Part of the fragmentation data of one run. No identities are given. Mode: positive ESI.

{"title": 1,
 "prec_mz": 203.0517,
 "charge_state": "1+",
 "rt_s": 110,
 "peakList": [[185.0622, 11], [175.0873, 3], [173.1075, 3], [158.1801, 2], [143.0454, 100], [112.9341, 8], [83.0381, 11], [80.9842, 7]]}

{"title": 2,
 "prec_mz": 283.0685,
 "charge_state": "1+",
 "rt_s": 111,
 "peakList": [[265.2572, 3], [253.1670, 4], [251.1071, 3], [246.9449, 11], [245.0949, 7], [240.0900, 10], [239.0800, 100], [224.9125, 11], [223.0804, 7], [219.1361, 18], [217.1778, 18], [214.8227, 16], [207.1300, 3], [165.0079, 3], [152.9372, 42], [141.0071, 6]]}

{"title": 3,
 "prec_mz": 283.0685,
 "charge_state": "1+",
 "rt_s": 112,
 "peakList": [[265.2184, 3], [251.1280, 3], [246.9301, 13], [244.9705, 11], [240.1963, 8], [239.0889, 100], [224.8946, 8], [222.9842, 7], [219.2341, 14], [217.1382, 16], [214.8504, 19], [207.1408, 2], [165.0403, 7], [157.1330, 5], [152.9649, 46], [141.1140, 5], [105.1200, 3]]}

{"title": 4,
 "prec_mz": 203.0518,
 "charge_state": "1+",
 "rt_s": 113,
 "peakList": [[185.0723, 12], [174.2059, 2], [143.0547, 100], [113.0646, 14]]}

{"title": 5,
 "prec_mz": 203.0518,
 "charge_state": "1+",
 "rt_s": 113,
 "peakList": [[185.1185, 33], [142.9632, 100], [63.0231, 2]]}

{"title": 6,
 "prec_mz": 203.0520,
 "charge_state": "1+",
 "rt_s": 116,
 "peakList": [[188.2006, 19], [185.0981, 43], [175.1038, 11], [161.1078, 3], [158.1364, 24], [157.1753, 8], [143.0460, 100], [133.1785, 3], [113.0375, 10], [83.0679, 12]]}

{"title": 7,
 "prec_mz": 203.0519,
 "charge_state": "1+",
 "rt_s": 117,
 "peakList": [[186.2294, 6], [185.0440, 30], [172.1129, 100], [145.1687, 3], [143.0495, 73], [132.0841, 4], [115.0697, 14], [88.8919, 4], [76.0331, 2]]}

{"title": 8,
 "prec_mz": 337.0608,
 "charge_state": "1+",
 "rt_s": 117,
 "peakList": [[319.2422, 2], [293.1919, 10], [291.1811, 12], [279.1966, 66], [277.1886, 3], [275.1435, 7], [247.1463, 89], [235.1535, 3], [233.1292, 22], [229.1500, 2], [221.1489, 11], [217.1191, 64], [213.1126, 2], [205.1030, 2], [204.0739, 70], [203.1463, 100], [178.0988, 4], [175.1192, 24], [160.1214, 3], [146.1056, 4], [138.1444, 7], [132.0718, 7]]}

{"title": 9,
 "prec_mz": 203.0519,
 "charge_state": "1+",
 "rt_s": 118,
 "peakList": [[185.2242, 10], [175.1720, 5], [172.9641, 2], [172.0913, 100], [160.1066, 3], [159.0687, 4], [158.1562, 70], [143.1141, 14], [133.0449, 43], [116.0971, 43], [83.0295, 2]]}

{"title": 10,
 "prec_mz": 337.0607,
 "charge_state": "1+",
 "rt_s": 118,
 "peakList": [[319.1698, 2], [293.1696, 13], [291.1087, 12], [279.1371, 60], [278.2551, 2], [277.1537, 2], [275.1511, 7], [261.0933, 2], [247.1452, 90], [235.0893, 3], [233.1451, 19], [221.1020, 11], [217.1089, 66], [213.0758, 2], [205.0374, 2], [204.0380, 74], [203.1008, 100], [189.1070, 2], [178.0670, 4], [175.0719, 22], [160.0730, 3], [146.1085, 4], [138.1270, 7], [132.0562, 7]]}

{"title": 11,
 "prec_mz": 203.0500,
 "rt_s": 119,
 "peakList": [[185.2264, 12], [175.1890, 4], [172.0773, 100], [160.0782, 3], [159.1400, 2], [158.0578, 54], [143.1349, 6], [133.0603, 40], [125.1624, 2], [116.0870, 42], [115.0564, 20], [114.0541, 2], [100.0928, 6], [88.0887, 27]]}

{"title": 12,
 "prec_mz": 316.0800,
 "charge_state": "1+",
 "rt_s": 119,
 "peakList": [[271.2253, 8], [257.8579, 36], [257.1979, 100], [255.2671, 2], [253.2824, 7], [239.2211, 24], [225.2513, 4], [213.2460, 2], [211.2224, 7], [195.1942, 4]]}

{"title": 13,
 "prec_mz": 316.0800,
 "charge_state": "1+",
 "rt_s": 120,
 "peakList": [[297.1834, 3], [271.1628, 35], [258.1868, 19], [256.2439, 37], [255.2133, 8], [253.2061, 28], [240.1713, 7], [239.1725, 100], [225.1937, 15], [213.1779, 9], [212.1175, 4], [211.1421, 28], [207.1473, 8], [199.1382, 5], [197.0898, 2], [195.1234, 19], [183.0874, 15], [168.1517, 7], [163.2139, 9], [156.1635, 17], [154.1443, 22]]}

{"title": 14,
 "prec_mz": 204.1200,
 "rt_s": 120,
 "peakList": [[145.0642, 87], [144.1435, 6], [85.0775, 100], [60.0792, 13]]}

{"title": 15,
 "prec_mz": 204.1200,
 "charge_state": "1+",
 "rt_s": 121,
 "peakList": [[145.0703, 88], [144.2029, 8], [85.0597, 100], [60.0980, 14]]}

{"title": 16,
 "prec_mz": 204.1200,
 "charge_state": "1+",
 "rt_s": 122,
 "peakList": [[145.0654, 92], [144.1720, 7], [85.0415, 100], [60.1006, 15]]}

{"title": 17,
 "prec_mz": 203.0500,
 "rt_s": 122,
 "peakList": [[186.0643, 34], [185.1057, 100], [175.0992, 12], [172.1945, 70], [161.2051, 3], [158.9838, 6], [158.1638, 49], [146.0848, 2], [144.0839, 3], [143.1747, 47], [133.1585, 31], [132.1054, 6], [130.1321, 3], [128.1416, 7], [125.1595, 32], [116.0828, 34], [114.1224, 6], [113.0107, 10], [103.0900, 3], [100.1244, 98]]}

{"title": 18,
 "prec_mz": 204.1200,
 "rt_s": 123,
 "peakList": [[145.0755, 90], [144.1025, 8], [85.0433, 100], [60.0567, 14]]}

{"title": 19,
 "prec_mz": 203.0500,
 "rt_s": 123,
 "peakList": [[187.9809, 3], [186.1191, 7], [185.1634, 100], [175.1044, 27], [172.0844, 78], [167.1592, 3], [161.1286, 2], [159.0012, 4], [158.1113, 32], [157.0982, 4], [150.0702, 4], [146.0222, 4], [143.0546, 92], [137.1612, 3], [133.0447, 30], [130.1567, 12], [126.1237, 27], [125.1582, 37], [121.1609, 2], [116.1384, 34], [115.1526, 13], [114.0730, 2], [113.0617, 18], [102.1424, 2], [100.0719, 79], [71.0515, 4]]}

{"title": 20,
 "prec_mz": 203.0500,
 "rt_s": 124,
 "peakList": [[186.1740, 14], [185.0419, 100], [175.0396, 20], [172.0658, 83], [171.0513, 5], [160.1813, 3], [159.0847, 7], [158.1226, 30], [149.9219, 2], [143.1118, 95], [132.1637, 8], [129.1682, 5], [126.9403, 2], [126.1044, 45], [125.0613, 21], [117.1237, 2], [116.0706, 47], [115.0507, 17], [100.1390, 46]]}

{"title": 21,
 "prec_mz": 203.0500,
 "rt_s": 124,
 "peakList": [[186.1339, 17], [185.1021, 67], [175.1203, 24], [172.1163, 100], [171.1496, 20], [160.1446, 5], [159.0161, 13], [158.1630, 22], [157.0273, 4], [156.0646, 3], [155.1841, 9], [145.9865, 3], [143.0908, 67], [141.0536, 8], [137.0841, 4], [133.1573, 60], [131.1521, 8], [129.9909, 3], [128.0316, 6], [127.0435, 3], [126.0327, 17], [125.1606, 35], [123.0404, 16], [117.0557, 5], [114.0820, 6], [113.0927, 5], [107.0882, 8], [100.0408, 55], [70.0222, 4]]}

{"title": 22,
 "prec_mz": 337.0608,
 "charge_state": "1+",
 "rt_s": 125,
 "peakList": [[319.1236, 3], [293.1887, 11], [291.1334, 13], [279.1554, 64], [278.2500, 3], [277.0890, 2], [275.1593, 7], [247.1530, 91], [235.1270, 3], [233.1333, 20], [221.1147, 11], [217.1129, 65], [213.1398, 3], [204.0518, 68], [203.1341, 100], [178.0609, 4], [175.1239, 22], [160.1205, 3], [146.1095, 5], [138.1539, 6], [132.1096, 7]]}

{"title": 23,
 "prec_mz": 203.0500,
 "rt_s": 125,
 "peakList": [[186.1700, 7], [185.1458, 50], [184.2093, 13], [183.2274, 5], [175.0013, 29], [173.0983, 6], [172.0618, 57], [171.1133, 9], [160.1555, 11], [159.1854, 10], [157.1374, 7], [146.1111, 10], [144.1752, 2], [143.1289, 100], [133.1488, 42], [112.9398, 2], [105.0307, 17], [83.0838, 7]]}

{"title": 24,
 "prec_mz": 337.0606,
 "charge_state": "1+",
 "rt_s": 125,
 "peakList": [[319.1127, 3], [293.1411, 11], [291.1114, 14], [279.1176, 64], [278.0940, 2], [277.1022, 3], [275.1114, 6], [248.0370, 2], [247.1206, 92], [235.1321, 3], [233.1820, 18], [221.1170, 12], [217.0839, 63], [213.1094, 3], [204.0388, 70], [203.1099, 100], [189.1686, 2], [178.0386, 4], [175.0999, 22], [160.0781, 4], [146.0621, 4], [138.1040, 6], [132.0631, 7]]}

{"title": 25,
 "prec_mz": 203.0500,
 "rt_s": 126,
 "peakList": [[188.1183, 10], [186.1283, 2], [185.1904, 96], [184.0251, 3], [175.1466, 9], [172.9651, 4], [171.1116, 19], [161.1430, 16], [160.1415, 7], [159.1879, 7], [149.9116, 6], [147.1156, 7], [143.1282, 100], [131.1023, 2], [129.1505, 4], [125.1515, 24], [118.1252, 6], [116.1440, 37], [114.0280, 8], [113.0164, 8], [109.1370, 5], [107.1285, 4], [82.9463, 4]]}

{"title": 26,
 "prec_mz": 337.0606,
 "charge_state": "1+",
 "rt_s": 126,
 "peakList": [[319.1820, 3], [293.1716, 11], [291.1023, 13], [279.1260, 66], [278.3330, 3], [277.0763, 3], [275.1129, 7], [247.1041, 91], [235.1272, 4], [233.0984, 19], [221.1020, 11], [217.0839, 65], [213.1239, 2], [205.0641, 2], [204.0272, 67], [203.0982, 100], [178.1156, 4], [175.0635, 23], [160.0769, 3], [146.0197, 4], [138.0936, 6], [132.0705, 8]]}

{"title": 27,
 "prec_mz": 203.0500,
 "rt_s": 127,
 "peakList": [[188.0654, 4], [186.1073, 10], [185.0238, 59], [172.1124, 79], [171.1053, 25], [161.2027, 4], [160.1707, 16], [159.1413, 34], [158.0939, 66], [157.0814, 32], [147.0732, 2], [145.9731, 10], [143.9216, 4], [143.1054, 100], [133.1609, 20], [131.1749, 15], [130.1260, 15], [129.1392, 3], [126.1266, 2], [125.1640, 19], [123.0480, 4], [116.1218, 42], [115.1226, 16], [114.1235, 9], [113.1462, 13], [99.0350, 2], [86.0967, 2], [72.0867, 11]]}

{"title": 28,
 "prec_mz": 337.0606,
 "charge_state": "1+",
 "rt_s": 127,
 "peakList": [[319.1562, 2], [293.1560, 11], [291.0844, 13], [279.1428, 60], [278.2713, 3], [277.1404, 3], [275.1328, 7], [247.1470, 87], [235.1428, 3], [233.0964, 21], [221.0831, 11], [217.1085, 61], [204.0383, 68], [203.1022, 100], [178.0335, 5], [175.0818, 22], [160.0671, 3], [146.0582, 4], [138.1179, 7], [132.0771, 7]]}

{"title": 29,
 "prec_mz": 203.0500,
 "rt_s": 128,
 "peakList": [[188.0549, 3], [185.1937, 100], [175.1157, 30], [172.8662, 13], [172.1229, 70], [159.0721, 25], [157.0203, 4], [155.9478, 4], [153.1433, 3], [147.1003, 2], [143.1483, 50], [139.0850, 6], [135.1370, 3], [130.1626, 5], [123.0205, 3], [121.1148, 8], [118.0940, 4], [116.0669, 21], [115.0396, 26], [113.1469, 4], [97.1001, 6], [83.1109, 5], [72.0014, 2]]}

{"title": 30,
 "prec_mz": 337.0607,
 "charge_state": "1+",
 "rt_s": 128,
 "peakList": [[319.1362, 2], [293.1639, 12], [291.1414, 14], [279.1300, 63], [278.3010, 3], [277.1021, 3], [275.1237, 8], [261.0967, 2], [247.1383, 97], [235.1421, 3], [233.0937, 21], [221.1034, 13], [217.0795, 61], [213.1147, 3], [205.0795, 2], [204.0234, 74], [203.1033, 100], [178.0590, 5], [175.0748, 25], [160.0587, 4], [146.0528, 4], [138.0958, 6], [132.0663, 8]]}

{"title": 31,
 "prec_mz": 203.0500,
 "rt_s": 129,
 "peakList": [[188.0376, 9], [185.2167, 90], [173.1786, 9], [172.1897, 88], [171.1894, 9], [167.0740, 11], [164.9065, 2], [161.0673, 10], [160.0073, 8], [158.1591, 69], [157.0921, 8], [150.1231, 4], [146.1590, 10], [143.0342, 100], [141.1706, 6], [134.1496, 5], [133.1499, 13], [129.0801, 9], [128.0800, 8], [118.1568, 4], [113.1492, 24], [100.0744, 22], [85.0350, 4], [63.0749, 2], [60.9979, 2]]}

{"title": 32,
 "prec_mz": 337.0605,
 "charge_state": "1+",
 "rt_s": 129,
 "peakList": [[319.1721, 3], [293.1534, 12], [291.1191, 13], [279.1450, 62], [278.1371, 2], [277.1260, 3], [275.1388, 7], [247.1091, 90], [235.1175, 3], [233.1134, 22], [221.1135, 11], [217.1076, 62], [213.0986, 2], [204.0546, 66], [203.1226, 100], [178.0460, 5], [175.1053, 23], [160.1639, 3], [146.1727, 5], [138.1176, 7], [132.0584, 7]]}

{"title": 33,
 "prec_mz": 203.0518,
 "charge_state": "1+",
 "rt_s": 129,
 "peakList": [[188.1686, 2], [186.1877, 6], [185.1323, 100], [175.0469, 22], [172.1596, 77], [160.1313, 11], [159.2034, 10], [158.1877, 28], [157.1315, 8], [150.0553, 9], [147.1910, 17], [143.1655, 67], [133.1280, 24], [130.0869, 3], [126.0927, 4], [125.1240, 15], [113.1094, 20], [104.9344, 3], [97.1063, 2]]}

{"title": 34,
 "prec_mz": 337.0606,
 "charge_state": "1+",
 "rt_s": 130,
 "peakList": [[319.1497, 2], [293.1290, 13], [291.1216, 14], [279.1158, 61], [277.0685, 4], [275.1634, 7], [261.1810, 2], [247.1193, 90], [235.0904, 3], [233.0914, 19], [221.0843, 12], [217.0881, 67], [213.1461, 3], [204.0185, 69], [203.0904, 100], [189.0512, 2], [178.0298, 4], [175.0644, 22], [160.0617, 3], [146.0836, 4], [138.1019, 7], [132.0467, 8]]}

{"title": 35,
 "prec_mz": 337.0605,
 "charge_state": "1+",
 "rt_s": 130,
 "peakList": [[319.1201, 2], [293.1294, 13], [291.1249, 14], [279.1195, 64], [277.1607, 4], [275.1057, 8], [261.1424, 2], [247.0774, 96], [235.0851, 3], [233.0854, 21], [221.0634, 13], [217.0387, 67], [213.0779, 3], [204.0125, 73], [203.1052, 100], [188.9815, 2], [178.0599, 4], [175.0685, 25], [160.0851, 4], [146.0372, 4], [138.0627, 7], [132.0581, 8]]}

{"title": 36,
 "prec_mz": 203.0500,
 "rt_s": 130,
 "peakList": [[185.0545, 100], [184.2001, 4], [175.0175, 67], [172.1260, 83], [171.1336, 27], [170.1871, 2], [161.1393, 4], [160.1166, 18], [159.0647, 11], [158.1267, 60], [157.0788, 10], [149.1113, 2], [146.1664, 11], [144.1019, 8], [143.0945, 57], [138.9990, 5], [134.0576, 2], [133.1706, 42], [130.0972, 2], [125.1045, 27], [116.1283, 50], [114.0689, 4], [112.9872, 13], [104.8941, 3], [80.8802, 2], [71.0890, 4]]}

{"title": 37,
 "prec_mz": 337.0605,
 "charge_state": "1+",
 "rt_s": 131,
 "peakList": [[319.1793, 3], [293.1770, 13], [291.1204, 14], [279.1143, 62], [278.1390, 2], [277.2004, 3], [275.1310, 7], [248.0971, 2], [247.1257, 89], [235.1630, 4], [233.1045, 21], [221.1042, 10], [217.0952, 63], [213.1160, 3], [205.0269, 3], [204.0339, 73], [203.0992, 100], [189.1181, 2], [178.0504, 4], [175.0821, 23], [160.0716, 4], [146.0546, 4], [138.0897, 7], [132.0494, 8]]}

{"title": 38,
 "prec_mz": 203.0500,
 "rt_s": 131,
 "peakList": [[201.2254, 5], [187.9368, 18], [185.0616, 100], [175.1018, 66], [174.1879, 4], [172.1127, 82], [171.0449, 8], [165.2126, 3], [161.1757, 6], [160.0753, 10], [158.1720, 68], [157.1927, 11], [146.0938, 8], [143.0431, 70], [133.1453, 23], [130.1586, 4], [126.1270, 13], [119.0515, 2], [117.0375, 3], [116.1506, 45], [113.0312, 19], [107.0934, 4], [100.0688, 51], [98.8993, 6]]}

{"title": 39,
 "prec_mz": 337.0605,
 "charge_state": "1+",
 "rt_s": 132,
 "peakList": [[293.1309, 11], [291.0896, 15], [279.1186, 62], [278.2621, 2], [277.1070, 3], [275.1186, 7], [261.1018, 3], [248.0801, 2], [247.1063, 91], [235.1659, 3], [233.0704, 20], [221.0553, 12], [217.0620, 62], [213.0772, 3], [205.0825, 3], [203.9969, 69], [203.0691, 100], [178.0111, 4], [175.0609, 22], [160.0399, 4], [146.0441, 4], [138.0609, 6], [131.9982, 8]]}

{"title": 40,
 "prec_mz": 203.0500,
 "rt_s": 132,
 "peakList": [[187.1036, 5], [186.2376, 6], [185.1987, 100], [175.1316, 26], [173.2109, 4], [172.1510, 56], [167.1969, 5], [160.1682, 18], [159.1689, 23], [158.1956, 36], [157.1977, 15], [146.0256, 3], [145.0412, 6], [143.0079, 52], [141.9421, 3], [141.1730, 8], [135.1306, 3], [131.1445, 5], [130.0602, 3], [128.8285, 7], [121.1105, 2], [118.1193, 3], [116.1407, 11], [115.1102, 2], [113.1115, 12], [102.1257, 3], [90.1102, 3]]}

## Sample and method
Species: Homo sapiens
Mass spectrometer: LTQ Orbitrap Velos (Thermo Scientific)
Run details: material: maternal plasma
Study: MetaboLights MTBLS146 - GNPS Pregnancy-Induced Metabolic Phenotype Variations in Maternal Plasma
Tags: Homo sapiens
